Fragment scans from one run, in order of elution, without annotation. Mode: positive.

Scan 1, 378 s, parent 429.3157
Weak (up to 15%) | 95.0838 108.0760 143.0048 154.9299 161.0034 183.0425 189.9295 238.3019 247.1169 277.1404 295.1572 297.9815 309.3221 310.2797 330.7031 359.1333 361.2562 365.1381 365.1445 371.1626 372.1525 385.1300 390.1544 401.2310 402.2443 403.1549 408.1536 409.1877 422.1561 427.2444 427.2918 427.3985
Strong (over 15%) | 309.2784 429.3189

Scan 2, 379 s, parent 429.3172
Weak (up to 15%) | 100.9773 120.0958 135.1148 151.9713 153.0799 167.1369 189.1184 208.1225 212.9800 226.9525 227.2092 258.1537 262.9469 275.7175 280.1837 310.2893 315.2520 315.2802 321.9271 330.2544 339.1570 354.1418 363.3511 365.1353 382.2256 383.1639 384.2009 391.1371 403.1508 406.1937 406.6913 412.2370 427.2911 427.3491
Strong (over 15%) | 309.2767 429.3202

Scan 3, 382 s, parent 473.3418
Weak (up to 15%) | 209.8746 215.0793 220.1380 227.1953 267.0518 273.0633 310.1731 322.9776 323.7650 339.1483 367.1242 367.7728 376.2719 385.8800 391.1683 392.1412 393.0719 393.7904 407.1451 409.1713 425.1997 426.2099 430.1471 454.9651 464.2755 467.2996 471.2878 471.3299
Strong (over 15%) | 473.3466

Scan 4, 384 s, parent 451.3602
Weak (up to 15%) | 133.9535 284.1755 340.7826 379.1653 437.1889 448.1938
Strong (over 15%) | 133.0888 133.1393 169.1990 177.1096 211.0961 213.2327 227.1983 239.1382 246.1353 257.2365 283.1699 338.6952 339.1488 345.3167 351.1963 371.1508 374.2208 383.1676 424.9576 426.2386 435.2809 436.2656 437.3513 449.2310 449.2774 451.3553

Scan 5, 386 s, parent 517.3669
Weak (up to 15%) | 117.0896 126.1019 175.1113 204.1449 223.1695 239.1384 275.1626 277.1769 285.1899 297.2434 301.1543 302.3055 311.1767 313.1671 315.1849 329.7556 330.9638 358.1610 381.1292 409.1113 433.2241 454.3842 479.3069 481.1736 483.3590 496.4734 507.0035 514.3514 514.6245 514.9626 515.3022 515.3879
Strong (over 15%) | 515.3439 517.3730

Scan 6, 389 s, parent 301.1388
Weak (up to 15%) | 155.9796 156.0990 199.9100 206.1346 211.1975 240.2353 244.0074 245.0781 246.0762 248.9915 265.2337 269.7584 271.7135 282.2732 284.2596 285.2403 295.9613 298.3508 299.1508 299.1783 299.2713
Strong (over 15%) | 301.1404

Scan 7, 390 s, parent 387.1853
Weak (up to 15%) | 106.0475 169.0672 195.0684 236.0918 293.1773 323.3428 344.2157 349.1853 355.2139 359.0881 365.8633 385.1559 385.2338 385.4035
Strong (over 15%) | 107.0707 135.1264 149.0219 166.0965 226.0389 263.1439 287.1359 337.2245 384.1932 384.6810 385.1853 385.2934 387.1869

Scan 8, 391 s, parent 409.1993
Weak (up to 15%) | 142.9371 199.1143 208.1742 210.1228 233.0132 266.9772 285.1639 286.8527 301.0920 310.9134 311.2398 334.2232 339.1652 340.1732 343.2158 351.2264 358.2317 358.7320 359.2233 391.2316 406.1888 406.3181 406.6994 407.2504 407.3298
Strong (over 15%) | 409.2008

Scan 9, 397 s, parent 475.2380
Weak (up to 15%) | 133.1072 206.0117 224.9122 226.9465 237.1205 249.1705 271.1658 280.0405 332.1778 344.2231 351.1928 363.0856 371.2239 395.2692 407.2735 409.1997 424.2780 424.7787 425.2779 431.3039 438.2343 440.1906 455.3561 461.2744 470.8215 471.2621 473.2128 473.3946
Strong (over 15%) | 473.3451 475.2430

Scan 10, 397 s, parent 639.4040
Weak (up to 15%) | 127.0378 171.0501 197.1337 199.0949 240.2657 285.1725 287.1831 338.2377 339.1497 341.2091 343.2452 349.1183 375.2013 375.3422 376.1910 377.1877 378.8865 437.7262 457.1969 475.2195 503.7952 513.2600 529.3104 562.4198 591.2516 607.8009 632.4123 635.8806 637.0455 637.1812 637.3541
Strong (over 15%) | 320.1369 419.2413 607.3270 637.3972 639.4056

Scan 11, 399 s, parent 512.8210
Weak (up to 15%) | 194.1632 212.1008 237.8627 256.1492 272.1695 283.1699 301.1644 301.2784 333.1942 337.2354 346.7015 347.6805 348.2077 383.1755 395.7163 411.2676 417.7429 446.1989 476.2395 476.7435 484.9397 495.3828 501.3321 501.7644 510.3391 510.4193 511.2830
Strong (over 15%) | 475.7347 512.8247

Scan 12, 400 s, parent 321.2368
Weak (up to 15%) | 177.1637 199.8621 231.1121 251.1347 284.0649 319.1583
Strong (over 15%) | 105.9163 107.9064 150.0587 231.1514 261.1780 303.2543 306.2667 312.3644 319.2244 321.2406

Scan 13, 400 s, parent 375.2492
Weak (up to 15%) | 253.1609 263.1244 264.9290 266.1485 266.8958 268.1068 271.1625 301.1576 303.1815 315.1672 322.2307 327.8823 342.1583 351.1480 365.4483 372.3444 373.2163 373.2610
Strong (over 15%) | 375.2506

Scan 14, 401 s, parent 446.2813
Weak (up to 15%) | 121.0969 133.1073 169.1863 189.0337 227.1955 243.1470 283.1634 337.2184 346.8500 358.0894 377.2342 378.2051 379.2586 393.7237 401.1201 402.4560 405.1156 434.7541 443.2444 443.3234 444.3436
Strong (over 15%) | 446.2835

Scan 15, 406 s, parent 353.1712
Weak (up to 15%) | 142.9388 194.1105 194.1604 229.1797 268.2729 277.0078 303.2057 304.2463 305.2470 331.2968 336.2639 337.2939 347.3838 350.1827 351.1629 351.2008 351.2170 351.2669
Strong (over 15%) | 313.2902 351.2418 353.1763

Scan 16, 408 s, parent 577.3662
Weak (up to 15%) | 144.9392 175.0296 225.9941 255.1279 261.1395 270.2686 277.1802 287.1360 293.2080 296.1531 298.2531 307.2673 340.2026 341.2717 383.1831 391.4364 411.1427 419.2374 442.8883 445.1110 489.9537 505.3288 511.3553 517.3905 533.2880 533.3838 541.8665 554.9917 573.8195 574.1056 574.5396 574.6876 575.4831 575.6040
Strong (over 15%) | 575.4146 577.3734

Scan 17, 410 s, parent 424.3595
Weak (up to 15%) | 133.0867 142.9384 221.1346 277.2136 306.1801 355.1655 355.2368 384.1819 386.1740 392.7610 405.8573 406.9246 407.9410 410.7558 416.3053 419.6576 420.1389 421.2656
Strong (over 15%) | 117.0940 151.1042 177.0977 239.1493 265.1918 300.2054 302.2781 315.2170 383.1805 385.1854 385.3023 407.3387 408.3353 409.3452 422.3570 424.3633

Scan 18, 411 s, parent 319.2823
Weak (up to 15%) | 123.1225 136.0001 300.2662 317.6739
Strong (over 15%) | 127.1635 133.0878 150.9549 151.0967 163.0250 169.1915 231.1243 250.1644 257.2432 299.2556 304.7814 312.3047 316.7381 317.2101

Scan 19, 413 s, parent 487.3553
Strong (over 15%) | 219.1765 223.0862 226.9525 233.2807 235.1295 294.9351 310.0928 336.8227 337.2831 350.9580 351.2513 375.8400 417.8652 420.3058 449.2820 453.2818 453.3114 454.4436 471.3444 485.2981 485.3564

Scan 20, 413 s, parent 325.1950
Weak (up to 15%) | 143.0693 236.9706 281.2946 282.9695 283.1503 283.3546 287.1565 299.3646 301.2236 322.2776 323.1786 323.2528 323.2769
Strong (over 15%) | 325.1971

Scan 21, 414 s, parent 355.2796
Weak (up to 15%) | 188.8314 291.0041 298.1846 335.2979 339.1758 340.3608 340.3902 353.3599
Strong (over 15%) | 83.9525 190.0038 218.9146 261.2266 264.0813 267.1629 267.2540 270.0104 295.2807 297.1784 311.8479 313.1357 332.3043 347.8815 352.2679 353.1714 353.2626 353.2928 355.2808

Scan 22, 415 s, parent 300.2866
Weak (up to 15%) | 257.7128 261.0014 285.7820
Strong (over 15%) | 96.0256 97.0954 99.0824 137.1305 151.1555 179.1429 183.1665 187.1449 189.1624 207.0931 235.2304 239.2432 240.1587 245.2376 246.2325 258.1891 264.2494 265.1366 265.1755 270.7074 282.2771 283.2653 284.2531 284.2766 297.2298 298.1829 298.2408 300.2854

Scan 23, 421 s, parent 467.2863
Weak (up to 15%) | 198.1241 241.0502 241.2233 255.2580 283.1598 304.3365 350.1937 352.2602 376.1329 380.2396 385.2860 391.3652 397.2063 427.0280 427.1976 427.2295 428.2081 431.2894 431.7792 457.2776 459.2758 465.1612 465.5458
Strong (over 15%) | 467.2880

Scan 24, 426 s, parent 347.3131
Weak (up to 15%) | 304.2310
Strong (over 15%) | 107.0690 121.1057 123.1204 127.1479 133.0867 141.1663 151.0943 167.0341 207.1934 252.0852 307.2570 309.2488 313.1707 325.2606 329.2427 345.2393

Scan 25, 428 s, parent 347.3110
Weak (up to 15%) | 100.9554 127.1142 151.0919 197.2261 201.2377 202.8956 242.2355 306.1277 306.2113 309.2243 328.2593 329.2644 330.2800 334.0052 342.7810
Strong (over 15%) | 185.0650 185.1436 201.1495 202.1593 203.1480 308.2731 315.2253 327.2549 345.2322

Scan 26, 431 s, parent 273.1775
Weak (up to 15%) | 162.2126 229.9515 230.2504 231.2390 232.2267 271.1643 271.2705
Strong (over 15%) | 103.0720 230.2142 273.1752

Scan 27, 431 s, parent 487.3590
Weak (up to 15%) | 115.9637 171.0109 175.1427 216.9338 269.2582 281.2406 314.6760 338.0288 359.2349 362.1795 364.1366 379.9485 391.1722 391.3459 391.4281 397.1388 401.2227 409.3846 424.4366 438.2299 444.2585 465.1593 469.3065 472.3815 480.8457 483.9756 485.0970 485.1071
Strong (over 15%) | 487.3582

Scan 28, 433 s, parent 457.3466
Weak (up to 15%) | 231.1031 323.2498 351.1855 406.9564 430.1097 455.3058 455.3288 455.6876
Strong (over 15%) | 151.1139 208.9388 242.1797 457.3520

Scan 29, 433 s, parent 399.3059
Weak (up to 15%) | 142.9426 187.0740 224.9600 249.8779 251.1033 256.1558 265.9538 285.1799 320.2902 383.3433 394.2056 397.3971
Strong (over 15%) | 397.1975 397.2701 399.3109

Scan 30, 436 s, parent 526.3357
Weak (up to 15%) | 172.9739 197.1421 265.1689 287.1898 308.2309 313.2162 327.1979 331.0760 361.2183 379.3587 390.3070 417.2469 436.1869 490.9630 515.3325 515.3641 521.7592 523.3561 523.6157 523.8662 524.3447 524.4221
Strong (over 15%) | 526.3372

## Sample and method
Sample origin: Homo sapiens
Mass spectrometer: maXis
Study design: Skin swab samples were collected from 17 facial spots of one volunteer every day for 10 days to map the skin surface chemistry over time. Beauty products used by the subject were also analysed to relate skin molecules to product exposure.
Preparation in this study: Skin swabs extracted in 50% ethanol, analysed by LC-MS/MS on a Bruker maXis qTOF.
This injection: time: day 9; material: facial skin swab
Title: 3D molecular analysis of skin surface Time Course -man-Face. MS/MS Data
